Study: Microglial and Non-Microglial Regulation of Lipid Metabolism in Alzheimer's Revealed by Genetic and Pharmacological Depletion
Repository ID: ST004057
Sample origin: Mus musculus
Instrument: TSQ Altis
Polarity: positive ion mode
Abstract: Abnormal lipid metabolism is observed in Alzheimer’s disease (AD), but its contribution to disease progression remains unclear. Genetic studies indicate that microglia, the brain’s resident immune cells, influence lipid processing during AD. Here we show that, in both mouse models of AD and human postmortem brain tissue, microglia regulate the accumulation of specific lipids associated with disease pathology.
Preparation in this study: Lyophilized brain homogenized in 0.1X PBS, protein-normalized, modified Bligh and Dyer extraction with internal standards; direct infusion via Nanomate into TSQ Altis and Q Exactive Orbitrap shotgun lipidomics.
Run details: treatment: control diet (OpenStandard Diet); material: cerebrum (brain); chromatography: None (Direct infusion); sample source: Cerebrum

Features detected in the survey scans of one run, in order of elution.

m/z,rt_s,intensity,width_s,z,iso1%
414.3,588,1.1e5,60,-,-
474.3,588,1.1e5,60,-,-
957.9,588,9.6e4,8,-,-
831.3,588,9.0e4,149,-,-
853.0,588,8.8e4,9,-,-
574.6,588,8.1e4,9,-,-
489.5,588,7.4e4,12,-,-
992.9,588,6.8e4,17,-,-
924.4,588,6.4e4,13,-,-
903.5,588,5.9e4,9,-,-
676.0,590,1.3e5,134,-,-
597.0,590,1.0e5,14,-,-
613.3,590,9.3e4,139,-,-
929.7,590,7.5e4,171,-,-
749.8,591,1.6e5,8,-,-
629.5,591,1.4e5,159,-,-
410.2,591,1.3e5,60,-,-
711.9,591,1.3e5,9,-,-
729.6,591,1.2e5,26,-,-
478.2,591,1.1e5,17,-,-
745.9,591,1.1e5,16,-,-
597.9,591,9.7e4,12,-,-
498.2,591,8.6e4,33,-,-
904.7,591,7.9e4,10,-,-
612.2,591,7.8e4,135,-,-
959.7,591,6.8e4,17,-,-
917.4,591,6.8e4,12,-,-
951.6,591,6.4e4,140,-,-
974.7,591,6.4e4,14,-,-
398.2,592,1.3e5,60,-,-
479.6,592,1.1e5,9,-,-
598.4,592,8.8e4,26,-,-
875.6,592,8.4e4,23,-,-
556.4,592,8.3e4,10,-,-
938.6,592,8.2e4,160,-,-
650.2,592,7.7e4,10,-,-
978.5,592,7.6e4,23,-,-
971.9,592,7.2e4,17,-,-
986.1,592,7.1e4,136,-,-
981.6,592,6.9e4,146,-,-
928.8,592,6.6e4,140,-,-
495.7,593,9.9e4,26,-,-
686.9,593,9.2e4,138,-,-
659.4,593,8.7e4,154,-,-
497.2,593,7.9e4,21,-,-
892.6,593,7.8e4,13,-,-
910.7,593,7.5e4,10,-,-
948.7,593,6.9e4,9,-,-
947.6,593,6.9e4,136,-,-
402.1,593,5.5e4,20,-,-
633.0,595,1.7e5,7,-,-
362.2,595,1.5e5,60,-,-
538.2,595,1.3e5,205,-,-
911.7,595,8.4e4,21,-,-
916.7,595,7.0e4,5,-,-
973.5,595,6.6e4,128,-,-
475.2,596,1.2e5,48,-,-
690.1,596,1.1e5,133,-,-
474.0,596,1.0e5,10,-,-
468.2,596,9.7e4,60,-,-
484.2,596,8.9e4,60,-,-
927.8,596,8.8e4,131,-,-
480.3,596,8.8e4,8,-,-
585.1,596,7.8e4,133,-,-
592.2,596,7.0e4,133,-,-
905.0,596,7.0e4,130,-,-
503.3,597,1.8e5,185,-,-
566.4,597,1.7e5,148,-,-
721.4,597,1.5e5,174,-,-
574.3,597,1.4e5,181,-,-
416.2,597,1.0e5,38,-,-
896.6,597,9.5e4,172,-,-
615.4,597,9.5e4,151,-,-
917.6,597,9.0e4,147,-,-
585.4,597,8.9e4,132,-,-
591.3,597,8.3e4,139,-,-
946.7,597,7.8e4,151,-,-
901.6,597,7.8e4,132,-,-
512.2,597,7.7e4,133,-,-
941.7,597,7.2e4,140,-,-
977.8,597,7.2e4,145,-,-
994.2,597,7.0e4,136,-,-
390.1,597,6.8e4,5,-,-
610.2,597,6.8e4,144,-,-
656.3,597,6.7e4,135,-,-
642.5,597,6.6e4,146,-,-
434.3,597,5.9e4,12,-,-
593.3,599,1.6e5,191,-,-
687.3,599,1.2e5,304,-,-
870.7,599,1.1e5,140,-,-
619.5,599,1.1e5,162,-,-
436.2,599,9.9e4,30,-,-
522.3,599,9.0e4,143,-,-
869.7,599,8.8e4,154,-,-
352.2,599,8.5e4,22,-,-
895.2,599,8.3e4,132,-,-
944.5,599,8.2e4,127,-,-
646.4,599,8.1e4,146,-,-
921.4,599,7.7e4,139,-,-
600.5,599,7.6e4,128,-,-
996.8,599,7.4e4,136,-,-
943.5,599,6.9e4,133,-,-
982.3,599,6.8e4,127,-,-
523.5,599,6.5e4,129,-,-
980.7,599,6.5e4,135,-,-
946.4,599,6.4e4,135,-,-
702.5,599,6.4e4,144,-,-
925.7,599,6.2e4,147,-,-
999.2,599,6.1e4,130,-,-
375.1,600,1.5e5,60,-,-
823.0,600,1.2e5,132,-,-
596.5,600,1.0e5,144,-,-
655.3,600,8.8e4,130,-,-
396.2,600,8.7e4,60,-,-
966.8,600,7.8e4,126,-,-
554.8,600,7.6e4,142,-,-
949.7,600,7.4e4,151,-,-
996.3,600,7.3e4,126,-,-
908.5,600,7.0e4,136,1,83
984.4,600,6.4e4,125,-,-
967.4,600,6.2e4,131,-,-
931.7,600,6.1e4,125,-,-
704.1,601,9.9e4,125,-,-
705.1,601,9.8e4,129,-,-
857.0,601,9.3e4,126,-,-
885.7,601,9.0e4,164,-,-
920.5,601,6.6e4,150,-,-
907.5,601,6.1e4,129,-,-
989.5,601,5.9e4,156,-,-
939.7,722,7.3e4,136,-,-
520.3,722,6.0e4,126,-,-
884.5,723,7.6e4,142,-,-
867.6,723,7.4e4,5,-,-
968.7,723,7.2e4,23,-,-
993.1,723,6.3e4,8,-,-
874.4,723,5.6e4,134,-,-
641.8,724,6.9e4,4,-,-
594.2,724,6.6e4,126,-,-
600.0,724,6.2e4,7,-,-
910.2,724,6.2e4,11,-,-
889.5,724,5.5e4,11,-,-
891.1,724,5.5e4,11,-,-
896.8,725,8.6e4,12,-,-
922.7,725,6.8e4,141,-,-
983.9,725,6.8e4,10,-,-
974.6,725,6.1e4,10,-,-
954.4,725,6.0e4,25,-,-
621.7,725,5.4e4,9,-,-
990.1,725,3.8e4,9,-,-
566.8,726,1.1e5,137,-,-
729.1,726,8.2e4,137,-,-
891.9,726,6.2e4,130,-,-
592.4,726,6.0e4,5,-,-
955.9,726,4.5e4,9,-,-
749.9,727,1.7e5,7,-,-
708.6,727,1.3e5,5,-,-
579.8,727,7.7e4,15,-,-
597.3,728,1.0e5,144,-,-
720.5,728,9.6e4,165,-,-
945.8,728,8.3e4,14,-,-
970.7,728,7.4e4,5,-,-
639.0,728,7.1e4,6,-,-
940.5,728,6.8e4,4,-,-
995.2,728,5.9e4,9,-,-
928.3,728,5.1e4,15,-,-
658.0,728,5.1e4,5,-,-
973.9,728,4.9e4,15,-,-
876.0,728,4.9e4,7,-,-
953.1,728,4.8e4,7,-,-
601.6,729,9.7e4,8,-,-
564.4,729,8.1e4,131,-,-
964.2,729,7.0e4,7,-,-
898.3,729,7.0e4,8,-,-
980.2,729,5.8e4,11,1,60
915.7,730,8.1e4,38,-,-
994.7,730,6.5e4,17,-,-
867.2,730,6.1e4,11,-,-
586.8,731,6.8e4,11,-,-
618.8,731,6.5e4,8,-,-
972.1,731,6.5e4,11,-,-
926.1,731,5.8e4,13,-,-
890.4,731,5.2e4,11,-,-
913.2,731,5.1e4,18,-,-
702.0,731,4.8e4,11,-,-
997.0,732,8.1e4,19,-,-
910.6,732,7.0e4,29,-,-
961.8,732,6.1e4,15,-,-
612.8,732,5.9e4,14,-,-
888.8,732,5.5e4,17,-,-
630.1,732,5.2e4,11,-,-
901.7,732,4.6e4,8,-,-
691.6,733,1.1e5,10,-,-
534.7,733,9.0e4,11,-,-
852.8,733,8.8e4,146,-,-
674.7,733,8.4e4,7,-,-
972.5,733,8.4e4,137,-,-
583.1,733,8.1e4,25,-,-
568.9,733,7.4e4,9,-,-
952.3,733,6.6e4,4,-,-
993.7,733,6.4e4,9,-,-
